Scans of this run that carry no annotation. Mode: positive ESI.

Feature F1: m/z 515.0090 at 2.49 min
[104.992,33] [186.996,100] [268.999,49]

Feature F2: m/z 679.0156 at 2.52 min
[104.992,12] [186.996,49] [268.999,100]

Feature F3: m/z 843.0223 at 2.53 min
[514.989,17] [596.993,4] [679.003,100] [760.987,38]

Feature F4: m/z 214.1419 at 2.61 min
[87.067,5] [137.945,5] [150.070,50] [151.116,100] [168.065,10] [171.145,9] [181.193,8] [182.125,12] [184.175,6] [186.123,20] [195.130,14] [196.108,14] [197.158,17]

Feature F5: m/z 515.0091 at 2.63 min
[104.992,33] [186.996,100] [268.999,48]

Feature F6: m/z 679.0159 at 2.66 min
[104.992,11] [186.996,48] [268.999,100]

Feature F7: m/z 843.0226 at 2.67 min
[515.013,18] [597.063,5] [678.185,8] [679.049,100] [761.021,42]

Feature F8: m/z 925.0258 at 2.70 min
[596.999,11] [679.025,8] [760.067,12] [761.052,100] [842.982,89]

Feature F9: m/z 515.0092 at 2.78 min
[104.992,33] [186.996,100] [268.999,45]

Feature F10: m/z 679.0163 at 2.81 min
[104.992,11] [186.996,46] [268.999,100]

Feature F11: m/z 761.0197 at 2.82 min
[514.962,12] [596.012,6] [596.992,100] [679.024,48]

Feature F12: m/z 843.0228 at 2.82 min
[514.976,20] [596.951,7] [678.312,10] [679.007,100] [760.915,46]

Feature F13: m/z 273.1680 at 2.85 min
[114.062,5] [133.108,100] [186.171,13] [191.033,24] [197.170,9] [209.077,12] [210.902,4] [213.086,5] [215.071,10] [227.279,24] [230.144,4] [231.186,17] [237.230,4] [238.237,6] [241.186,10] [245.134,29] [255.139,86] [256.166,30]

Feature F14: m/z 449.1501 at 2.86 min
[260.993,5] [337.025,33] [393.087,100] [449.147,17]

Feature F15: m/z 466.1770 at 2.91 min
[128.954,58] [274.912,5] [327.008,4] [337.025,21] [340.884,17] [380.875,10] [393.087,100]

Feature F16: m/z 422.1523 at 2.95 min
[374.176,100] [375.131,7] [404.206,15] [405.234,5]

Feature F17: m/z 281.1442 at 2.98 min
[205.140,18] [206.110,16] [220.135,10] [221.131,17] [248.181,52] [249.119,100] [263.177,8]

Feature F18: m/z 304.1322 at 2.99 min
[140.135,19] [145.117,5] [171.167,7] [177.147,4] [214.146,5] [227.206,7] [241.153,6] [243.169,8] [244.124,11] [245.264,6] [257.276,11] [258.228,9] [261.167,7] [267.196,8] [268.175,5] [269.210,25] [271.235,9] [272.207,15] [276.185,10] [285.259,35] [286.226,66] [287.170,100]

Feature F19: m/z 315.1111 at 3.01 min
[171.170,5] [181.152,6] [183.096,5] [187.111,40] [209.142,4] [217.219,11] [227.178,9] [233.175,7] [255.249,26] [256.233,8] [268.213,7] [269.141,28] [271.159,7] [272.133,5] [273.228,10] [279.147,14] [283.168,21] [287.258,11] [297.143,100] [298.091,16]

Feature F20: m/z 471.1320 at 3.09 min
[223.134,2] [267.103,1] [281.030,2] [283.049,1] [297.247,2] [325.156,2] [339.298,1] [341.120,3] [365.199,1] [373.151,1] [383.234,2] [410.258,2] [411.254,3] [413.183,3] [435.332,1] [438.140,3] [439.206,7] [452.368,3] [453.247,12] [454.334,3] [462.871,1] [471.126,100]

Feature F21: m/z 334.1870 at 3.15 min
[97.046,40] [101.072,31] [109.075,16] [113.074,22] [115.044,23] [149.159,23] [155.115,10] [157.130,15] [167.090,23] [169.123,31] [171.162,28] [257.099,10] [272.992,16] [274.229,20] [298.074,12] [299.187,26] [301.286,26] [302.242,50] [306.330,10] [315.205,14] [316.175,64] [317.126,100]

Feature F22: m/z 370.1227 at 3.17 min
[156.067,7] [167.176,4] [281.132,6] [294.091,12] [311.265,37] [312.289,20] [322.127,100] [323.078,5] [338.101,39] [352.230,16] [353.241,15]

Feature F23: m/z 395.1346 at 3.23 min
[113.029,18] [185.030,25] [201.113,17] [215.119,10] [224.068,8] [225.139,9] [239.171,14] [243.066,56] [253.067,10] [257.079,9] [275.082,23] [277.111,13] [301.100,28] [307.130,12] [309.171,10] [319.100,100] [333.048,12] [335.113,18] [337.114,9] [351.096,12] [363.132,33] [377.164,65]

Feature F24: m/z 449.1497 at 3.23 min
[128.954,5] [260.993,20] [329.117,4] [337.025,53] [393.087,100]

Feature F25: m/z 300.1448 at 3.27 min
[145.044,6] [169.124,5] [240.149,8] [241.192,10] [257.170,6] [265.141,6] [268.271,21] [272.203,18] [282.238,48] [283.136,100]

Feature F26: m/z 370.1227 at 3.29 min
[156.031,9] [294.167,13] [311.271,9] [312.350,6] [322.158,100] [338.056,48] [352.242,5] [353.307,6]

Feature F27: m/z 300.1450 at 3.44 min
[81.115,4] [123.158,5] [210.241,4] [212.224,4] [237.229,7] [240.151,9] [241.091,5] [242.134,7] [243.200,6] [244.227,5] [254.246,12] [255.286,9] [264.231,18] [265.244,8] [268.189,21] [272.251,12] [281.215,12] [282.165,55] [283.204,100]

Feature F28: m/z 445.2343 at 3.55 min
[116.019,5] [123.043,6] [133.087,7] [141.953,4] [147.080,4] [197.081,6] [295.788,4] [313.170,4] [316.185,9] [329.718,4] [338.735,4] [342.241,13] [385.247,100]

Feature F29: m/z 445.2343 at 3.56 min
[180.966,5] [211.122,5] [237.087,4] [271.218,13] [313.147,14] [315.072,4] [325.257,6] [329.152,5] [347.226,4] [355.142,8] [357.194,5] [371.139,6] [385.299,33] [387.162,15] [399.378,7] [409.217,9] [413.211,5] [417.074,5] [427.254,52] [428.250,100] [429.020,53] [436.769,9]

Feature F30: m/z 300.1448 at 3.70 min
[160.175,10] [200.180,6] [212.202,4] [218.858,5] [241.090,5] [241.980,5] [254.190,12] [255.205,7] [257.235,4] [258.191,8] [264.147,4] [265.171,6] [268.257,6] [272.169,7] [282.170,51] [283.090,100]

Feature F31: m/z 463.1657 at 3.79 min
[275.009,33] [351.040,31] [407.103,100] [463.171,83]

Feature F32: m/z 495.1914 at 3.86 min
[369.163,15] [439.086,100] [440.104,4] [495.190,20]

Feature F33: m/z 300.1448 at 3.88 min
[132.130,2] [160.092,4] [225.230,2] [226.117,2] [237.174,2] [239.248,1] [253.203,1] [254.315,2] [255.085,2] [258.148,3] [265.168,3] [268.189,3] [272.106,4] [282.283,16] [283.195,30] [300.141,100]

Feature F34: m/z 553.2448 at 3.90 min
[251.746,5] [321.197,6] [323.378,7] [325.155,5] [381.141,5] [423.237,9] [435.417,5] [453.299,7] [465.293,8] [479.350,8] [493.239,29] [494.375,7] [495.219,100] [496.151,5] [503.350,5] [505.833,7] [509.287,16] [511.713,6] [534.461,6] [535.274,31] [536.275,7] [544.852,9]

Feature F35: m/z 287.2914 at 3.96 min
[128.077,12] [147.043,100] [201.167,5] [269.194,22]

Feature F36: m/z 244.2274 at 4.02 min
[100.078,92] [226.199,100] [227.269,38]

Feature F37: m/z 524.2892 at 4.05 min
[444.296,69] [452.802,12] [464.247,4] [506.303,8] [507.031,19] [515.849,100]

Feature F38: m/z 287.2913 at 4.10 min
[104.064,11] [128.061,14] [147.087,100] [269.227,7]

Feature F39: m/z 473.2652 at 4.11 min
[425.374,39] [427.321,5] [455.147,19] [456.327,6] [467.378,100] [468.102,4]

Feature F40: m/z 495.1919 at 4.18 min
[369.174,14] [439.087,100]

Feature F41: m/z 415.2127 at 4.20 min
[119.084,100] [127.112,8] [133.084,8] [255.156,4] [257.177,6] [277.099,7] [295.192,26] [327.236,4] [355.055,8] [356.407,4] [357.164,13] [383.339,5] [397.394,28] [398.311,8] [406.388,4]

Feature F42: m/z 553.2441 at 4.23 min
[102.070,7] [118.031,7] [123.127,7] [133.086,28] [177.113,10] [181.148,7] [203.011,7] [221.023,7] [255.125,7] [267.121,8] [323.690,6] [337.372,7] [357.146,12] [369.187,13] [371.161,15] [397.187,6] [413.157,30] [433.108,8] [439.130,33] [493.065,10] [495.191,100] [553.249,53]

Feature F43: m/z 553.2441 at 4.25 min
[481.042,23] [481.906,5] [493.200,9] [495.164,100] [535.360,12] [544.196,6] [544.830,7]

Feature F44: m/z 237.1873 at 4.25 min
[99.119,2] [133.866,1] [237.187,100]

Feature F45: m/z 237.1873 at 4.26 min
[86.139,100] [87.132,63]

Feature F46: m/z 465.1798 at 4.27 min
[387.145,65] [408.134,9] [409.076,49] [433.114,100] [448.143,5]

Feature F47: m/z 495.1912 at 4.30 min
[369.188,14] [439.091,100]

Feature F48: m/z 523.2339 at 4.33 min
[385.364,7] [393.317,6] [397.237,4] [403.335,4] [435.192,4] [463.229,41] [465.181,100] [470.917,6] [477.552,5] [487.328,7] [503.748,4] [505.255,26] [506.279,5] [514.650,6] [517.096,7]

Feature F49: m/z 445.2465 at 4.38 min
[240.964,11] [253.140,12] [313.053,18] [329.286,12] [368.676,11] [382.316,18] [384.471,18] [385.174,57] [386.174,14] [387.240,43] [389.276,13] [393.071,11] [399.213,19] [401.246,26] [403.462,19] [409.301,34] [413.186,12] [426.327,13] [427.252,100] [428.368,66] [429.173,86] [436.805,25]

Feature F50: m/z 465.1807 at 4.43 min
[331.183,4] [387.216,64] [408.178,12] [409.163,30] [433.177,100]

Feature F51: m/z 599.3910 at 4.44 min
[159.023,6] [166.207,5] [184.147,62] [202.100,5] [216.073,92] [298.143,100] [302.169,39] [385.250,44] [416.190,12] [459.227,13] [467.334,53] [499.263,100] [537.076,5] [581.302,7] [593.561,4]

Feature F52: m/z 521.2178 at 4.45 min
[293.018,10] [368.385,11] [371.216,10] [388.088,12] [391.250,14] [401.384,23] [407.304,13] [421.006,15] [428.751,26] [433.216,16] [444.311,17] [445.241,14] [447.221,10] [459.311,13] [461.266,55] [463.326,64] [465.135,13] [469.399,15] [477.067,23] [485.253,15] [503.276,100] [504.334,64]

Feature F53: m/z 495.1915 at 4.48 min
[369.187,14] [439.146,100]

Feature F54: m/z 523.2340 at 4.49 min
[335.288,8] [349.294,5] [379.302,6] [385.367,14] [425.175,5] [430.488,6] [447.353,5] [450.522,7] [463.176,37] [464.092,7] [465.223,100] [467.260,5] [470.354,6] [477.502,5] [479.254,8] [487.217,12] [504.770,10] [505.445,42] [506.272,8] [514.280,5] [515.313,5] [516.814,9]

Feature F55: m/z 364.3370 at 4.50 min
[134.091,5] [163.117,21] [164.123,65] [191.112,5] [192.096,7] [192.118,8] [205.106,51] [206.112,100] [207.118,24] [224.145,59] [303.310,22] [304.316,66] [346.328,4]

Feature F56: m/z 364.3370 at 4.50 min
[205.119,7] [206.118,9] [223.281,7] [224.136,99] [225.097,5] [303.309,13] [304.295,23] [330.351,5] [331.354,50] [332.287,100] [344.321,5] [345.330,18] [346.322,17]

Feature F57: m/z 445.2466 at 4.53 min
[139.035,12] [195.141,13] [255.094,21] [325.182,15] [333.150,19] [341.017,14] [363.289,13] [382.351,11] [384.898,20] [387.002,51] [389.087,18] [403.110,20] [409.234,11] [410.330,21] [413.193,13] [415.050,10] [426.401,20] [427.282,100] [428.311,45] [429.168,78] [435.659,13] [436.765,14]

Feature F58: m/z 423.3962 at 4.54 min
[123.072,6] [214.170,6] [223.200,5] [240.242,12] [251.186,5] [305.093,6] [309.245,9] [323.028,7] [335.062,23] [339.005,8] [363.130,21] [365.198,38] [367.161,17] [377.362,10] [379.320,6] [380.354,6] [381.296,6] [383.230,6] [387.290,10] [405.236,100] [406.284,19] [415.067,11]

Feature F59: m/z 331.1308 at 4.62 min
[83.106,12] [101.138,4] [175.030,68] [181.045,7] [227.079,8] [231.074,42] [271.177,4] [275.051,100] [303.041,5] [312.292,4] [313.243,21]

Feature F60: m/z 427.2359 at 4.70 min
[185.134,43] [203.147,19] [255.143,12] [267.182,10] [269.227,45] [295.225,19] [297.171,26] [315.322,100] [325.242,15] [334.076,73] [334.741,26] [339.275,13] [353.172,19] [367.203,25] [369.296,15] [381.267,33] [391.307,20] [395.256,10] [397.218,9] [408.664,12] [409.301,89] [410.297,50]

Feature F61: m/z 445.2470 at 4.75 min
[253.132,10] [255.131,8] [311.196,9] [313.194,12] [333.147,14] [357.253,13] [374.338,7] [382.246,8] [385.174,31] [386.383,11] [387.341,43] [389.203,56] [399.251,15] [401.076,9] [403.319,15] [404.236,8] [409.257,11] [410.209,12] [427.206,100] [428.359,40] [429.087,68] [436.765,17]

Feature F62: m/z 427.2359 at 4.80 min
[181.068,9] [185.140,35] [237.165,14] [239.187,12] [267.131,14] [269.265,34] [295.213,9] [297.198,24] [311.195,9] [313.045,8] [315.233,75] [339.271,17] [353.227,10] [367.125,41] [367.946,8] [369.200,11] [381.269,13] [383.225,10] [386.183,8] [395.287,9] [409.266,100] [410.331,57]

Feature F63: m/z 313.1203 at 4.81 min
[83.030,60] [138.132,9] [174.983,23] [227.010,8] [257.011,100] [267.214,5] [295.243,14]

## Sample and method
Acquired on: LTQ Velos ETD
Method: lipidomics LC-MS/MS positive mode
Run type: pooled QC
Project: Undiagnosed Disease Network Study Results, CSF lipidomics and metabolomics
